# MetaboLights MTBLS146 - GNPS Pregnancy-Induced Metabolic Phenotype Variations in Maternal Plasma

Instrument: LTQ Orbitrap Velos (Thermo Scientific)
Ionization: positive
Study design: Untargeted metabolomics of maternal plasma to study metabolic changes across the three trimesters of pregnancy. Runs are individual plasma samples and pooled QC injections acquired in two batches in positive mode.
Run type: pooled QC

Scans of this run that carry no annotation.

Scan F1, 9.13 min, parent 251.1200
    (163.167, 1.20)
    (175.049, 1.10)
    (178.894, 1.57)
    (191.002, 4.69)
    (205.005, 8.75)
    (206.164, 1.98)
    (207.063, 5.48)
    (208.100, 2.20)
    (209.085, 3.03)
    (215.171, 2.13)
    (218.987, 24.67)
    (221.183, 1.65)
    (222.997, 100.00)
    (233.120, 15.58)
    (234.126, 1.34)
    (236.184, 1.07)
    (237.074, 3.26)

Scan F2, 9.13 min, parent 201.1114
    (101.097, 3.38)
    (111.080, 27.37)
    (129.068, 83.25)
    (137.179, 1.16)
    (142.182, 1.38)
    (145.177, 1.68)
    (147.101, 6.49)
    (153.199, 1.78)
    (155.045, 5.75)
    (157.043, 3.33)
    (165.133, 2.46)
    (169.028, 7.81)
    (170.957, 4.10)
    (172.016, 1.28)
    (173.078, 4.09)
    (183.091, 100.00)
    (184.058, 1.97)
    (185.975, 3.09)

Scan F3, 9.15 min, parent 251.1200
    (175.068, 1.08)
    (191.004, 5.51)
    (205.009, 8.29)
    (206.990, 5.14)
    (209.025, 3.35)
    (215.221, 2.61)
    (219.013, 22.01)
    (223.009, 100.00)
    (233.109, 11.57)
    (236.807, 3.21)

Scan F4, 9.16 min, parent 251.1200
    (135.173, 1.16)
    (174.987, 1.30)
    (191.070, 5.26)
    (204.972, 9.90)
    (207.121, 5.88)
    (208.174, 1.62)
    (208.949, 4.21)
    (215.201, 1.60)
    (219.028, 19.67)
    (223.020, 100.00)
    (223.826, 2.20)
    (233.107, 12.72)
    (236.942, 2.94)

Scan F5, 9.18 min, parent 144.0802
    (85.053, 6.63)
    (88.091, 6.46)
    (98.081, 33.84)
    (99.072, 37.16)
    (100.047, 4.02)
    (101.083, 9.30)
    (102.044, 7.93)
    (103.037, 1.43)
    (109.120, 1.88)
    (111.047, 6.83)
    (112.145, 50.88)
    (113.045, 3.45)
    (115.048, 2.14)
    (116.133, 11.67)
    (117.054, 3.49)
    (126.068, 15.70)
    (127.031, 100.00)
    (128.093, 2.30)

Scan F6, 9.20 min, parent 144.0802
    (74.106, 2.43)
    (98.120, 22.16)
    (99.054, 24.79)
    (101.071, 10.28)
    (102.066, 5.26)
    (102.993, 2.31)
    (109.111, 2.81)
    (111.106, 1.32)
    (113.097, 3.60)
    (115.075, 5.09)
    (116.140, 10.33)
    (126.138, 12.27)
    (127.062, 100.00)
    (129.028, 1.04)
    (135.138, 1.12)

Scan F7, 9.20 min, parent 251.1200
    (147.081, 1.68)
    (177.180, 1.17)
    (179.116, 1.24)
    (190.946, 5.38)
    (193.176, 1.67)
    (205.010, 13.24)
    (206.189, 1.52)
    (207.117, 3.48)
    (208.182, 1.24)
    (209.123, 4.32)
    (217.089, 1.14)
    (218.997, 23.29)
    (221.182, 1.37)
    (223.029, 100.00)
    (233.129, 13.17)
    (237.061, 4.20)

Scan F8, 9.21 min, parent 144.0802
    (71.097, 1.31)
    (85.085, 5.81)
    (88.077, 5.38)
    (98.097, 38.45)
    (100.119, 3.59)
    (101.119, 12.04)
    (102.121, 7.74)
    (109.123, 4.81)
    (111.099, 4.91)
    (112.093, 63.72)
    (113.071, 3.64)
    (115.057, 5.00)
    (118.048, 1.97)
    (126.052, 16.37)
    (127.083, 100.00)

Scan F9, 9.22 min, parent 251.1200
    (147.168, 6.19)
    (163.189, 1.29)
    (164.135, 1.23)
    (175.092, 1.17)
    (179.084, 1.20)
    (191.012, 4.29)
    (195.097, 1.28)
    (205.043, 14.09)
    (206.231, 1.10)
    (207.201, 4.62)
    (209.020, 3.72)
    (215.199, 1.79)
    (217.205, 1.48)
    (219.034, 18.26)
    (221.173, 2.20)
    (223.040, 100.00)
    (233.183, 15.72)
    (237.105, 3.02)

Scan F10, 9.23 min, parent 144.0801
    (85.100, 4.60)
    (98.137, 33.74)
    (100.109, 2.30)
    (101.068, 9.65)
    (102.087, 5.40)
    (103.081, 1.37)
    (108.131, 1.12)
    (109.124, 3.73)
    (112.092, 51.61)
    (113.094, 3.76)
    (115.053, 3.44)
    (126.145, 13.37)
    (127.085, 100.00)

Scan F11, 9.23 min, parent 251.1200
    (147.113, 5.30)
    (173.141, 1.27)
    (175.154, 1.42)
    (179.027, 1.39)
    (189.021, 1.10)
    (191.035, 4.92)
    (193.145, 1.01)
    (205.020, 15.94)
    (207.103, 4.82)
    (208.957, 4.28)
    (217.120, 2.37)
    (218.993, 21.48)
    (221.023, 1.66)
    (223.020, 100.00)
    (233.127, 15.22)
    (234.130, 1.34)
    (237.057, 2.82)

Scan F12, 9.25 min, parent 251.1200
    (147.114, 4.67)
    (175.107, 1.04)
    (177.123, 1.43)
    (178.197, 1.01)
    (179.047, 1.04)
    (191.119, 3.71)
    (205.072, 14.37)
    (206.837, 6.38)
    (208.046, 1.05)
    (209.022, 3.41)
    (215.125, 1.08)
    (217.015, 1.58)
    (218.945, 21.22)
    (220.990, 1.86)
    (223.015, 100.00)
    (224.011, 1.63)
    (233.119, 10.42)
    (236.974, 2.94)

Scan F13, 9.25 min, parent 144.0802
    (85.059, 6.70)
    (88.064, 4.48)
    (98.104, 28.39)
    (99.072, 34.30)
    (100.084, 3.09)
    (100.959, 8.06)
    (102.113, 7.65)
    (109.105, 4.73)
    (112.077, 50.88)
    (113.134, 4.31)
    (114.965, 5.02)
    (116.078, 9.80)
    (117.020, 2.93)
    (126.096, 16.24)
    (127.047, 100.00)
    (128.079, 1.72)

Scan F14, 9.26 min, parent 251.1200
    (147.034, 3.93)
    (175.029, 1.32)
    (181.136, 1.02)
    (190.968, 4.22)
    (193.150, 1.14)
    (204.981, 12.26)
    (206.078, 1.47)
    (206.992, 5.00)
    (208.990, 2.55)
    (215.257, 1.32)
    (217.148, 1.31)
    (218.964, 15.72)
    (222.984, 100.00)
    (233.154, 12.59)

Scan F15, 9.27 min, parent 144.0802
    (85.116, 4.40)
    (88.088, 5.47)
    (90.013, 2.46)
    (98.097, 33.86)
    (99.044, 27.93)
    (99.958, 3.67)
    (101.031, 13.68)
    (102.102, 4.61)
    (109.112, 3.09)
    (110.985, 5.40)
    (112.081, 56.88)
    (113.070, 4.64)
    (115.050, 7.39)
    (117.079, 2.50)
    (126.066, 17.05)
    (127.012, 100.00)
    (128.088, 2.28)
    (129.057, 1.62)

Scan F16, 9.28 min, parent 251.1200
    (147.031, 4.40)
    (177.153, 1.28)
    (179.101, 1.13)
    (190.977, 4.23)
    (193.057, 1.13)
    (195.220, 1.28)
    (204.995, 13.26)
    (206.898, 7.24)
    (208.932, 5.38)
    (215.265, 1.53)
    (217.155, 1.37)
    (219.079, 18.30)
    (223.026, 100.00)
    (233.120, 11.14)
    (234.135, 1.36)
    (237.007, 2.72)

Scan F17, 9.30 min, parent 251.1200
    (147.069, 2.52)
    (190.988, 4.77)
    (205.046, 12.06)
    (207.049, 4.88)
    (209.089, 4.40)
    (215.252, 1.25)
    (217.067, 1.29)
    (219.047, 15.26)
    (221.236, 1.08)
    (223.037, 100.00)
    (233.123, 10.37)
    (234.166, 1.26)
    (237.028, 2.00)

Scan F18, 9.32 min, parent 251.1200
    (147.063, 3.06)
    (175.020, 1.15)
    (191.065, 4.16)
    (205.038, 11.82)
    (206.147, 2.35)
    (207.036, 6.50)
    (209.099, 4.82)
    (215.099, 1.23)
    (219.010, 16.50)
    (223.013, 100.00)
    (233.181, 7.40)
    (234.134, 1.12)
    (237.014, 2.76)

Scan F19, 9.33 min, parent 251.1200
    (147.121, 2.91)
    (167.145, 1.03)
    (175.061, 1.05)
    (190.967, 4.21)
    (205.025, 9.86)
    (206.232, 2.13)
    (207.033, 6.88)
    (209.008, 5.08)
    (215.215, 1.16)
    (219.008, 20.91)
    (221.132, 2.07)
    (222.990, 100.00)
    (233.191, 10.54)
    (236.992, 2.21)

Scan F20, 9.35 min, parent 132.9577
    (87.072, 17.77)
    (88.044, 5.18)
    (88.986, 100.00)
    (90.090, 4.64)
    (91.091, 1.88)
    (97.100, 1.82)
    (101.039, 64.21)
    (105.052, 16.30)
    (105.923, 1.07)
    (115.115, 4.36)
    (119.074, 1.33)

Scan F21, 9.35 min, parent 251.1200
    (147.147, 2.10)
    (190.954, 4.71)
    (193.149, 1.15)
    (205.004, 10.18)
    (206.171, 1.05)
    (207.008, 5.05)
    (208.947, 3.79)
    (218.925, 15.49)
    (221.032, 1.26)
    (223.003, 100.00)
    (233.114, 9.17)
    (236.911, 2.35)

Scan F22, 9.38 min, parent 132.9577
    (86.117, 12.18)
    (87.072, 17.55)
    (88.045, 8.00)
    (88.947, 100.00)
    (90.092, 3.90)
    (91.071, 1.39)
    (93.114, 1.16)
    (101.002, 74.32)
    (105.141, 14.98)
    (115.102, 2.97)
    (119.111, 1.63)

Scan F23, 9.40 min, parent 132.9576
    (88.096, 5.78)
    (88.995, 100.00)
    (90.047, 4.38)
    (101.025, 65.28)
    (115.147, 3.11)
    (119.097, 1.17)

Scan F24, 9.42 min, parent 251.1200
    (147.085, 1.08)
    (190.961, 3.40)
    (204.995, 10.22)
    (206.191, 1.81)
    (207.062, 7.01)
    (209.050, 3.01)
    (219.070, 17.59)
    (221.143, 1.38)
    (223.005, 100.00)
    (233.154, 9.14)
    (234.120, 1.43)
    (237.048, 1.14)

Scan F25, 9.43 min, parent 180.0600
    (105.041, 100.00)
    (134.169, 3.95)
    (135.107, 1.04)
    (152.090, 10.09)
    (162.041, 29.61)

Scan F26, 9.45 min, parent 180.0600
    (105.058, 100.00)
    (134.085, 4.11)
    (135.079, 1.15)
    (148.090, 1.25)
    (151.100, 1.35)
    (152.084, 11.47)
    (162.065, 29.64)

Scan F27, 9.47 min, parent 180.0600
    (105.053, 100.00)
    (124.104, 1.51)
    (134.033, 4.39)
    (135.108, 1.08)
    (137.103, 1.01)
    (148.082, 1.36)
    (149.115, 1.26)
    (151.147, 1.83)
    (152.124, 11.74)
    (162.034, 32.64)
    (163.033, 1.02)

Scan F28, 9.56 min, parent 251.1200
    (190.994, 5.62)
    (205.108, 6.22)
    (206.203, 1.07)
    (207.052, 5.21)
    (209.062, 4.07)
    (219.022, 14.92)
    (221.132, 1.08)
    (222.988, 100.00)
    (233.146, 11.23)
    (234.171, 1.14)
    (237.052, 1.56)

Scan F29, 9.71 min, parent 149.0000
    (85.088, 1.12)
    (107.101, 10.45)
    (117.020, 30.05)
    (119.099, 1.71)
    (121.040, 100.00)
    (131.061, 6.10)
    (135.057, 1.88)

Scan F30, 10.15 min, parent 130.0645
    (57.089, 6.09)
    (59.946, 1.56)
    (74.080, 100.00)
    (75.955, 1.31)
    (82.101, 1.84)
    (86.037, 14.10)
    (87.029, 84.08)
    (89.116, 6.63)
    (91.108, 4.99)
    (97.058, 9.21)
    (98.078, 32.06)
    (99.117, 30.54)
    (101.093, 14.06)
    (103.124, 26.61)
    (110.127, 5.47)
    (111.084, 3.76)
    (113.142, 35.30)
    (121.127, 6.74)
